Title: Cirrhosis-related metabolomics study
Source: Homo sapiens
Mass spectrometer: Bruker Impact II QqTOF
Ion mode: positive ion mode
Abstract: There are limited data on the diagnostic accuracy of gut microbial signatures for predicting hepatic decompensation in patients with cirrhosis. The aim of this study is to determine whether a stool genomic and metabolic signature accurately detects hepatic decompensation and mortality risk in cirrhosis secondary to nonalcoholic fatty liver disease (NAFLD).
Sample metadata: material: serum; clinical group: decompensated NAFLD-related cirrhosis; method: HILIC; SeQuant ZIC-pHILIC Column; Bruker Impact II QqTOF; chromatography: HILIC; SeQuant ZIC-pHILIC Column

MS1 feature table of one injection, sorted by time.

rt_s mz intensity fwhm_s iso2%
1002 295.024 8.8e2 17 -
1002 652.900 6.7e2 5 -
1003 175.027 4.3e2 3 -
1004 311.200 7.6e2 22 -
1005 157.018 9.6e2 14 -
1007 119.090 5.1e2 10 -
1009 521.953 5.4e2 13 -
1010 652.895 7.3e2 20 -
1010 548.909 4.1e2 8 -
1012 551.910 6.0e2 13 -
1012 315.233 5.7e2 12 -
1012 277.013 1.9e3 132 -
1012 295.023 8.3e2 11 -
1012 305.967 8.1e2 48 -
1013 568.932 5.3e2 7 -
1017 155.975 1.4e3 47 -
1017 158.093 7.1e2 16 -
1019 173.985 7.3e2 55 -
1025 130.098 2.2e3 15 -
1025 371.213 2.1e3 8 -
1025 83.022 1.6e3 12 -
1025 292.199 1.6e3 10 -
1025 140.069 1.4e3 14 -
1025 82.027 9.5e2 8 -
1028 404.974 2.2e3 12 -
1028 240.967 1.6e3 9 -
1028 179.090 1.6e3 20 -
1031 383.088 2.7e3 18 -
1031 814.989 2.5e3 15 -
1031 732.985 2.5e3 18 -
1031 568.982 2.1e3 21 -
1031 301.086 1.6e3 18 -
1031 821.999 1.5e3 15 -
1031 698.992 1.4e3 12 -
1031 978.997 1.3e3 21 -
1034 706.002 2.8e3 53 -
1034 829.509 1.5e3 44 -
1034 465.093 1.5e3 18 -
1034 547.096 1.5e3 18 -
1034 739.997 1.3e3 21 -
1034 623.998 1.3e3 56 -
1034 896.993 1.2e3 15 -
1034 904.005 8.7e2 15 -
1034 665.503 7.7e2 36 -
1034 711.100 6.5e2 12 -
1034 986.003 6.5e2 47 -
1034 135.003 6.1e2 56 -
1037 748.006 2.8e3 53 -
1037 629.100 1.2e3 18 -
1037 177.062 6.9e2 22 -
1037 128.955 6.3e2 53 -
1037 244.955 6.2e2 15 -
1037 344.985 4.9e2 61 -
1037 834.018 4.6e2 18 -
1040 631.508 2.2e3 47 -
1040 911.510 1.0e3 50 -
1040 915.681 7.1e2 38 -
1043 165.014 1.0e3 52 -
1046 878.023 1.6e3 33 -
1046 919.015 1.6e3 44 -
1046 272.008 8.9e2 41 -
1046 82.034 8.8e2 58 -
1046 119.008 6.7e2 41 -
1046 866.350 6.0e2 29 -
1046 83.046 6.0e2 18 -
1049 1000.523 2.4e3 41 -
1049 865.686 1.5e3 35 -
1049 269.122 1.2e3 30 -
1049 838.351 1.2e3 41 -
1049 529.024 8.9e2 29 -
1049 948.357 7.1e2 31 -
1049 843.693 7.0e2 31 -
1049 971.018 4.1e2 41 -
1052 556.011 1.7e3 41 -
1052 975.023 1.6e3 35 -
1052 893.020 1.5e3 38 -
1052 925.358 1.5e3 29 -
1052 870.691 1.4e3 26 -
1052 975.357 1.3e3 35 -
1052 1002.357 1.3e3 35 -
1052 749.000 1.1e3 44 -
1052 816.021 1.0e3 35 -
1052 283.014 9.8e2 23 -
1052 866.021 9.8e2 35 -
1052 838.682 8.5e2 18 -
1052 893.686 8.0e2 32 -
1052 788.355 8.0e2 27 -
1052 163.035 7.3e2 44 -
1052 997.688 7.2e2 30 -
1055 952.361 2.6e3 26 -
1055 870.009 2.4e3 50 -
1055 590.004 2.2e3 47 -
1055 897.692 2.1e3 29 -
1055 186.977 1.9e3 27 -
1055 870.357 1.9e3 32 -
1055 979.693 1.9e3 32 -
1055 947.687 1.6e3 32 -
1055 980.033 1.2e3 29 -
1055 843.357 1.2e3 30 -
1055 1002.693 9.5e2 35 -
1055 811.018 9.1e2 35 -
1055 980.362 8.2e2 29 -
1055 846.023 7.9e2 35 -
1055 789.996 7.1e2 37 -
1055 515.178 6.9e2 27 -
1055 625.984 6.7e2 38 -
1055 146.020 5.6e2 44 -
1055 515.307 5.5e2 21 -
1055 943.348 4.9e2 35 -
1055 299.010 4.6e2 29 -
1058 815.689 1.5e3 26 -
1058 920.352 1.4e3 38 -
1058 952.697 1.3e3 32 -
1058 948.022 1.2e3 32 -
1058 952.512 1.2e3 47 -
1058 925.693 9.4e2 24 -
1058 970.349 6.6e2 41 -
1058 256.988 5.8e2 44 -
1061 419.993 2.2e3 53 -
1061 952.010 2.2e3 47 -
1061 980.018 1.5e3 23 -
1061 993.514 8.7e2 41 -
1061 543.983 6.8e2 27 -
1061 998.357 5.9e2 26 -
1064 205.006 1.5e3 38 -
1064 960.022 1.4e3 35 -
1064 673.009 1.2e3 41 -
1064 893.355 1.0e3 38 -
1064 943.015 7.9e2 23 -
1064 1003.021 7.4e2 29 -
1064 975.694 7.1e2 38 -
1064 228.983 6.7e2 47 -
1064 919.507 6.0e2 26 -
1067 870.510 1.4e3 47 -
1067 888.346 7.7e2 41 -
1067 904.000 7.0e2 29 -
1069 789.016 8.5e2 26 -
1069 888.683 5.8e2 38 -
1069 945.007 5.7e2 46 -
1072 862.995 7.6e2 20 -
1072 698.996 6.8e2 15 -
1075 665.499 9.4e2 20 -
1075 780.997 9.0e2 14 -
1078 728.008 2.3e3 12 -
1078 646.000 2.1e3 15 -
1078 810.009 1.9e3 9 -
1078 851.005 9.8e2 12 -
1078 728.505 9.0e2 12 -
1081 687.001 1.7e3 12 -
1081 728.991 1.4e3 12 -
1081 653.987 1.1e3 12 -
1084 941.001 1.9e3 12 -
1084 956.971 1.3e3 15 -
1084 748.959 9.4e2 18 -
1084 811.967 7.5e2 12 -
1087 874.971 2.1e3 18 -
1087 502.951 1.3e3 26 -
1087 420.948 8.0e2 22 -
1090 778.950 2.5e3 18 -
1090 188.955 1.7e3 28 -
1090 876.929 1.4e3 17 -
1090 890.942 1.2e3 15 -
1092 726.938 2.8e3 20 -
1092 808.941 2.1e3 15 -
1092 352.960 1.5e3 28 -
1092 846.941 8.8e2 17 -
1092 584.956 8.5e2 26 -
1095 712.924 2.4e3 22 -
1095 534.900 1.6e3 20 -
1095 518.927 1.5e3 26 -
1095 682.931 1.3e3 19 -
1095 780.913 9.2e2 13 -
1095 810.904 9.0e2 19 -
1095 436.922 7.7e2 23 -
1095 824.912 7.1e2 15 -
1098 630.919 2.6e3 25 38
1098 660.909 2.0e3 22 -
1098 742.911 1.6e3 19 -
1098 368.934 1.6e3 27 -
1098 728.897 1.4e3 19 -
1098 600.930 1.2e3 26 -
1098 400.922 1.0e3 21 -
1098 698.904 9.5e2 19 -
1098 662.905 8.8e2 12 -
1098 758.882 5.8e2 13 -
1098 618.899 4.5e2 14 -
1101 496.900 2.4e3 20 -
1101 318.918 1.9e3 23 -
1101 106.951 1.5e3 30 -
1101 414.897 1.5e3 18 -
1101 482.886 1.3e3 13 -
1101 384.908 1.3e3 29 -
1101 616.900 1.2e3 17 -
1101 236.916 1.1e3 21 -
1101 594.876 1.0e3 25 -
1101 566.884 9.9e2 18 -
1101 632.880 8.4e2 20 -
1101 744.873 8.2e2 13 -
1101 676.878 7.2e2 18 -
1101 826.876 6.3e2 13 -
1101 140.938 6.1e2 17 -
1101 112.896 5.4e2 18 -
1104 302.905 2.5e3 27 -
1104 564.890 2.1e3 19 -
1104 332.894 1.0e3 24 -
1104 662.867 7.8e2 17 -
1104 498.901 7.4e2 17 -
1106 304.903 8.6e2 25 -
1106 318.878 8.2e2 18 -
1106 714.890 7.9e2 15 -
1106 288.927 7.8e2 8 -
1106 498.859 4.3e2 11 -
1109 288.889 8.0e2 22 -
1110 204.928 1.6e3 31 -
1110 220.902 1.4e3 20 -
1110 452.897 8.6e2 23 -
1110 550.877 8.8e2 18 -
1110 400.885 6.8e2 11 -
1110 157.018 6.4e2 4 -
1110 272.916 5.8e2 18 -
1110 317.925 4.3e2 2 -
1112 468.872 5.9e2 10 -
1112 124.923 9.8e2 26 -
1112 400.880 6.2e2 5 -
1112 96.925 4.3e2 3 -
1112 175.120 5.7e2 3 -
1112 284.163 5.4e2 3 -
1114 452.895 8.2e2 4 -
1114 567.934 4.6e2 5 -
1115 173.985 5.6e2 5 -
1115 450.941 7.5e2 6 -
1115 82.027 5.1e2 4 -
1117 400.885 4.5e2 2 -
1118 318.880 4.6e2 3 -
1118 175.120 4.8e2 4 -
1119 173.986 5.9e2 8 -
1120 695.931 5.8e2 7 -
1123 695.924 6.3e2 4 -
1126 132.102 3.7e2 2 -
1127 175.029 4.2e2 5 -
1128 284.971 5.1e2 3 -
1129 742.892 5.1e2 3 -
1129 140.069 8.9e2 55 -
1130 125.071 5.3e2 2 -
1130 706.871 4.5e2 2 -
1130 735.820 3.8e2 3 -
1132 712.953 4.7e2 9 -
1135 147.113 4.1e2 3 -
1136 295.024 5.7e2 7 -
1137 175.028 6.3e2 9 -
1137 712.951 5.3e2 10 -
1139 217.038 4.2e2 4 -
1140 550.908 6.9e2 17 -
1140 98.996 6.6e2 22 -
1141 277.013 1.3e3 57 -
1141 158.997 5.2e2 3 -
1141 295.025 4.6e2 4 -
1142 125.071 6.6e2 3 -
1142 784.902 5.0e2 11 -
1142 695.927 1.1e3 24 -
1143 746.862 5.1e2 4 -
1143 567.931 3.7e2 5 -
1145 186.996 3.9e2 3 -
1148 295.024 5.7e2 12 -
1148 315.232 5.1e2 7 -
1149 712.952 4.7e2 9 -
1149 725.878 7.5e2 4 -
1151 741.905 1.2e3 16 -
1151 155.975 1.1e3 28 -
1151 175.028 4.9e2 9 -
1156 784.906 8.2e2 16 -
1156 98.996 7.7e2 7 -
1156 742.892 1.1e3 13 -
1159 743.902 4.9e2 4 -
1159 125.072 5.8e2 6 -
1159 73.065 4.9e2 5 -
1159 132.104 4.7e2 5 -
1160 311.203 6.4e2 2 -
1160 567.933 4.0e2 5 -
1161 143.054 6.4e2 8 -
1161 175.028 6.1e2 12 -
1161 695.928 5.9e2 8 -
1162 173.986 8.9e2 43 -
1162 722.880 5.5e2 10 -
1164 246.206 9.1e2 47 -
1165 140.069 5.2e2 5 -
1165 739.914 3.6e2 4 -
1167 722.886 6.2e2 15 -
1168 128.071 4.9e2 3 -
1169 707.874 5.0e2 4 -
1170 311.201 5.6e2 12 -
1170 784.914 9.8e2 6 -
1172 695.925 4.0e2 3 -
1173 143.055 8.3e2 3 -
1173 741.907 2.0e3 27 -
1173 742.895 1.6e3 30 -
1175 295.024 5.4e2 4 -
1175 743.897 4.9e2 7 -
1176 82.026 8.5e2 59 -
1176 746.863 8.1e2 28 -
1176 706.870 1.4e3 30 -
1176 163.018 4.8e2 6 -
1178 784.909 9.2e2 18 -
1178 550.909 7.5e2 24 -
1178 143.055 5.6e2 3 -
1179 315.232 1.4e3 18 -
1179 175.029 6.4e2 2 -
1180 305.965 9.5e2 4 -
1182 158.997 5.5e2 3 -
1183 125.072 6.9e2 3 -
1183 177.007 5.0e2 3 -
1183 743.898 4.4e2 4 -
1183 722.888 5.7e2 3 -
1185 311.201 7.6e2 17 -
1185 217.037 4.7e2 3 -
1185 158.997 4.7e2 2 -
1186 725.884 8.3e2 11 -
1188 73.065 4.4e2 7 -
1189 795.845 5.2e2 10 -
1189 116.071 4.8e2 3 -
1189 128.072 4.6e2 4 -
1190 736.828 8.1e2 12 -
1192 175.028 5.6e2 14 -
1193 125.072 3.8e2 4 -
1194 550.903 7.4e2 11 -
1196 550.912 5.8e2 5 -
1197 733.826 8.6e2 8 -
1200 311.201 7.7e2 26 -
1200 143.055 5.2e2 8 -
1201 217.038 5.4e2 11 -
1203 177.008 4.6e2 5 -
1207 795.852 7.6e2 25 -
1207 175.028 6.2e2 12 -
1207 128.072 3.8e2 4 -
1209 143.055 8.1e2 17 -
1211 733.829 1.1e3 20 -
1211 277.014 1.0e3 38 -
1211 125.072 5.4e2 6 -
1212 736.826 1.5e3 30 -
1212 770.865 5.2e2 6 -
1212 550.908 6.8e2 7 -
1214 295.023 4.6e2 3 -
1214 172.990 6.1e2 4 -
1215 98.976 1.6e3 6 -
1217 550.905 6.2e2 13 -
1218 125.072 6.7e2 6 -
1219 217.040 5.0e2 7 -
1223 175.029 5.9e2 9 -
1225 217.040 4.2e2 4 -
1226 311.201 7.2e2 20 -
1229 175.027 6.0e2 4 -
1231 143.055 6.7e2 7 -
1231 550.911 6.3e2 3 -
1234 163.019 5.7e2 8 -
1234 132.103 5.0e2 9 -
1236 140.069 6.6e2 17 -
1237 128.072 5.5e2 8 -
1237 177.007 4.8e2 4 -
1238 175.028 7.7e2 17 -
1239 550.904 5.5e2 10 -
1239 295.024 4.4e2 7 -
1241 116.987 5.7e2 7 -
1243 246.207 8.7e2 18 -
1245 163.019 6.2e2 10 -
1246 158.998 5.0e2 3 -
1247 125.072 7.1e2 15 -
1250 143.055 7.4e2 8 -
1250 315.235 5.6e2 5 -
1250 128.071 5.5e2 9 -
1251 140.069 4.4e2 3 -
1253 277.014 9.9e2 47 -
1253 132.102 4.9e2 3 -
1253 323.978 4.6e2 2 -
1254 311.201 7.3e2 12 -
1254 217.039 5.8e2 24 -
1257 143.054 4.5e2 3 -
1257 219.053 4.3e2 2 -
1258 163.019 6.4e2 7 -
1258 550.911 5.6e2 3 -
1259 246.207 4.7e2 4 -
1261 329.212 5.9e2 5 -
1262 311.204 6.4e2 3 -
1262 175.029 6.8e2 18 -
1262 125.072 5.1e2 3 -
1262 143.055 6.0e2 2 -
1264 277.011 7.9e2 3 -
1264 140.069 4.8e2 5 -
1266 158.997 5.5e2 6 -
1267 550.904 5.9e2 9 -
1267 246.208 5.8e2 4 -
1267 295.025 4.1e2 3 -
1267 128.072 5.5e2 5 -
1267 125.072 4.7e2 4 -
1269 246.206 6.2e2 4 -
1272 143.055 6.0e2 7 -
1272 140.070 5.9e2 8 -
1273 323.976 4.7e2 6 -
1274 116.987 4.9e2 6 -
1276 246.206 6.1e2 3 -
1276 73.065 5.3e2 7 -
